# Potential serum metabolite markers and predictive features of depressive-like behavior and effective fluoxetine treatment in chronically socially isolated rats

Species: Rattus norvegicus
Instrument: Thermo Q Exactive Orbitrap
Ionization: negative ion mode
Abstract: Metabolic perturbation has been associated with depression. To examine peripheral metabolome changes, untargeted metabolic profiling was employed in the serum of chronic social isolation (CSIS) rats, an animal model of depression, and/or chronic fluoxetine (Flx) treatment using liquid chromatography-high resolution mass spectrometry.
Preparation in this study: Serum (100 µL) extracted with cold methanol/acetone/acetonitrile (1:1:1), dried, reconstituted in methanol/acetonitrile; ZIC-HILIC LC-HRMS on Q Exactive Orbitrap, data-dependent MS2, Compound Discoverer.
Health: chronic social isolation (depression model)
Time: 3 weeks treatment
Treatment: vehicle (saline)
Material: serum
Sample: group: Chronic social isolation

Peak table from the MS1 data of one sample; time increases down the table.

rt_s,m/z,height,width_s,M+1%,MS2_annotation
333,289.0678,3.9e6,17,11,
333,222.9923,2.1e6,20,6,C6H7O7S-
333,333.0940,9.7e5,17,13,
340,239.9976,4.5e6,20,9,
340,180.0345,1.9e6,17,5,C5H10NO4S-
344,89.0250,2.9e7,44,-,
347,514.2840,9.4e5,20,28,
350,326.1245,7.9e5,23,17,
357,145.0783,3.6e6,17,10,
357,512.2684,2.1e6,13,27,C26H42NO7S-
357,61.9882,1.8e6,33,-,
357,90.0284,1.2e6,34,-,
357,119.0363,7.0e5,30,-,
364,217.0834,3.0e6,17,9,
364,473.1451,1.2e6,13,25,
364,355.1358,8.3e5,30,13,
367,292.1402,3.2e6,20,13,
367,234.0080,7.2e5,13,6,
367,119.0363,5.8e5,46,-,
373,89.0251,3.2e7,13,-,
377,349.1139,1.4e6,13,14,
377,232.9764,1.1e6,13,6,C7H5O7S-
380,89.0250,3.5e7,40,-,
387,188.9871,2.0e6,17,6,
390,149.0466,3.1e6,13,5,
390,514.2840,2.6e6,13,28,
393,89.0251,3.8e7,23,3,
393,417.1193,5.6e6,13,22,
393,236.0487,1.1e6,16,13,
397,209.0673,2.0e7,16,7,
397,199.0386,1.1e7,16,6,
397,175.0257,2.6e6,36,7,
397,218.9973,1.5e6,13,6,
397,133.0155,1.1e6,43,4,
397,213.9766,8.3e5,13,14,
400,61.9882,4.4e6,23,-,
400,87.0094,2.2e6,13,-,
400,105.0205,2.1e6,63,-,
400,226.0574,1.4e6,16,8,
400,253.0930,1.2e6,16,9,
403,132.8691,7.8e5,59,-,
403,216.0994,6.0e5,13,-,C8H15N3O4 [M-H]-
410,90.0285,1.3e6,13,-,
413,140.9876,1.2e6,13,-,
413,750.5448,7.1e5,13,48,
413,748.5293,6.6e5,13,51,
416,885.5506,2.6e6,13,47,
416,514.2841,2.4e6,13,28,
416,338.0882,8.5e5,20,15,
420,213.9766,3.8e6,13,17,
420,857.5192,1.1e6,13,51,
420,173.9983,5.3e5,13,16,
426,240.0187,1.8e6,13,5,
426,833.5192,1.1e6,13,43,
426,742.5398,8.2e5,13,44,
426,714.5086,5.3e5,10,47,
433,89.0250,3.8e7,36,3,
436,87.0094,2.1e6,53,-,
436,258.0079,6.9e5,13,-,
440,105.0205,8.3e5,36,-,
443,89.0251,3.6e7,16,4,
446,166.0188,6.5e6,13,4,
449,89.0250,4.0e7,36,-,
449,810.5295,8.2e5,13,46,
449,171.0785,7.8e5,16,6,
453,205.9790,6.6e6,13,16,
453,457.2360,1.7e6,20,25,
453,412.9643,9.5e5,17,16,
453,166.0010,6.9e5,13,17,
456,331.6550,8.8e5,16,-,
456,329.6573,7.7e5,16,-,
456,433.2360,7.4e5,16,20,C21H39O7P [M-H]-
456,197.0673,5.4e5,10,-,
459,80.9172,2.0e7,10,-,
459,230.9876,8.2e5,13,-,
459,232.9856,7.7e5,13,-,
463,78.9192,3.5e7,13,-,
463,294.6885,6.6e6,16,4,
463,177.8704,3.3e6,13,-,
463,375.6048,3.0e6,16,2,
463,160.8440,2.9e6,13,-,
463,292.6906,2.3e6,16,8,
463,298.6844,2.3e6,16,3,
463,373.6068,2.0e6,16,2,
463,179.8684,1.7e6,13,-,
463,175.8724,1.6e6,13,-,
463,158.8460,1.5e6,13,-,
463,300.0088,7.2e5,13,-,
463,302.0066,7.1e5,13,-,
463,389.6686,5.4e5,13,-,
463,371.6092,5.3e5,16,-,
466,80.9172,3.7e7,13,-,
466,222.7653,1.0e6,26,-,
466,224.7633,8.1e5,26,-,
466,274.0026,6.5e5,13,-,C9H8NO7S-
469,488.3143,6.2e5,10,-,
473,89.0250,4.7e7,30,-,
473,462.2995,9.6e6,10,-,C23H46NO6P [M-H]-
473,436.2836,6.9e6,10,22,C21H43NO6P-
473,464.3149,4.1e6,10,-,
473,197.0673,6.1e5,13,-,
473,151.0622,5.8e5,13,-,
473,178.8161,5.3e5,17,-,
476,124.9927,1.5e7,13,2,
476,283.0684,1.6e6,10,-,
476,336.0726,1.3e6,17,16,C15H14NO8-
476,152.0034,7.3e5,13,-,
476,524.2780,5.6e5,13,-,
479,480.3098,1.5e7,13,25,
479,500.2782,5.0e6,10,28,
479,619.2892,2.1e6,13,31,
479,346.0813,5.8e5,13,-,
483,452.2786,1.3e7,10,23,LPE 16:0; C21H44NO7P [M-H]-
483,476.2783,8.1e6,13,24,LPE 18:2; C23H44NO7P [M-H]-
483,243.0624,6.2e6,13,-,C9H12N2O6 [M-H]-
483,478.2941,4.6e6,10,26,
483,599.3202,3.6e6,10,28,
483,274.0027,2.7e6,13,8,
483,87.0094,1.6e6,17,-,
483,283.0782,1.6e6,13,-,
483,256.0595,1.3e6,13,-,
483,466.2939,1.0e6,13,22,LPE 17:0; C22H46NO7P [M-H]-
483,61.9882,9.9e5,20,-,
483,175.0256,8.5e5,27,7,
483,266.0881,6.8e5,13,13,
483,145.0153,5.9e5,46,9,
486,571.2888,1.4e6,10,29,LPI 16:0; C25H49O12P [M-H]-
486,464.3144,9.8e5,10,25,
489,61.9882,9.6e5,30,-,
496,826.5610,3.0e6,10,48,
496,854.5921,1.4e6,14,51,PC 38:4; C46H84NO8P [M+HCOO]-
496,852.5762,6.6e5,14,48,PC 38:5; C46H82NO8P [M+HCOO]-
500,544.2681,4.8e6,14,28,C26H43NO9P-
503,802.5621,1.0e7,13,45,PC 34:2; C42H80NO8P [M+HCOO]-
503,830.5919,1.6e6,13,47,PC 36:2; C44H84NO8P [M+HCOO]-
503,155.0110,7.6e5,13,-,
506,164.0728,8.3e6,13,10,
506,174.0997,1.1e6,13,-,
506,313.0565,7.0e5,13,12,
510,194.1040,1.2e7,13,8,
510,778.5611,1.5e6,13,46,
510,91.0043,1.2e6,103,-,
510,818.5560,8.2e5,13,51,
510,238.1299,5.4e5,13,-,
513,269.0878,2.3e6,13,10,
516,215.0334,4.1e6,10,7,
516,130.0885,3.2e6,10,6,
516,61.9882,1.7e6,10,-,
516,105.0205,1.7e6,23,3,
516,90.0284,1.5e6,16,2,
516,242.0521,1.2e6,13,-,
516,149.0466,1.1e6,23,5,
516,71.0139,8.6e5,16,2,
516,101.0254,7.2e5,33,4,
516,113.0258,6.9e5,16,-,
519,157.0377,7.3e7,13,5,
519,135.0312,9.8e6,23,4,
519,114.0322,7.1e6,13,-,
519,97.0052,2.0e6,13,-,
519,87.0094,1.7e6,36,-,
519,158.0348,1.0e6,13,-,
519,145.0154,8.2e5,13,5,
523,91.0043,1.3e6,33,3,
523,92.0351,6.0e5,72,-,
526,272.0889,2.2e7,10,11,C10H14N3O6-
526,226.0839,9.8e6,10,-,
526,262.0599,8.3e5,10,13,
526,112.9870,7.0e5,40,2,
529,130.0885,1.5e6,10,-,
529,857.6756,5.9e5,14,52,C48H94N2O8P-
536,167.0220,6.2e7,13,6,
536,747.5661,6.5e6,13,43,
536,256.0940,2.9e6,10,-,
536,302.0992,1.2e6,10,-,
536,139.0525,9.2e5,10,-,
536,745.5504,8.7e5,13,42,C39H77N2O6P [M+HCOO]-
536,201.1251,7.1e5,13,-,
539,203.0834,3.3e7,10,-,
539,224.0239,9.0e6,13,-,
539,170.9978,2.3e6,13,-,
542,253.1194,5.7e5,10,-,
546,588.3314,2.8e7,13,32,LPC 20:4; C28H50NO7P [M+HCOO]-
546,181.0726,5.4e6,13,-,
546,612.3310,2.1e6,13,-,
546,614.3469,1.3e6,10,38,
546,227.0777,1.3e6,13,-,
546,528.3090,1.0e6,13,-,C27H47NO7P-
546,594.3777,9.9e5,13,-,LPC 20:1; C28H56NO7P [M+HCOO]-
546,592.3621,8.5e5,13,-,
546,582.3777,7.3e5,13,-,LPC 19:0; C27H56NO7P [M+HCOO]-
549,568.3626,3.5e7,17,31,LPC 18:0; C26H54NO7P [M+HCOO]-
549,564.3311,2.4e7,17,30,LPC 18:2; C26H50NO7P [M+HCOO]-
549,566.3469,1.6e7,13,31,LPC 18:1; C26H52NO7P [M+HCOO]-
549,554.3463,2.3e6,13,27,
549,508.3404,1.4e6,13,26,C25H51NO7P-
549,506.3242,6.5e5,13,20,
553,540.3312,6.7e7,13,28,LPC 16:0; C24H50NO7P [M+HCOO]-
553,148.0449,1.4e6,10,-,
553,504.3093,9.6e5,17,33,C25H47NO7P-
553,584.3569,6.1e5,13,32,
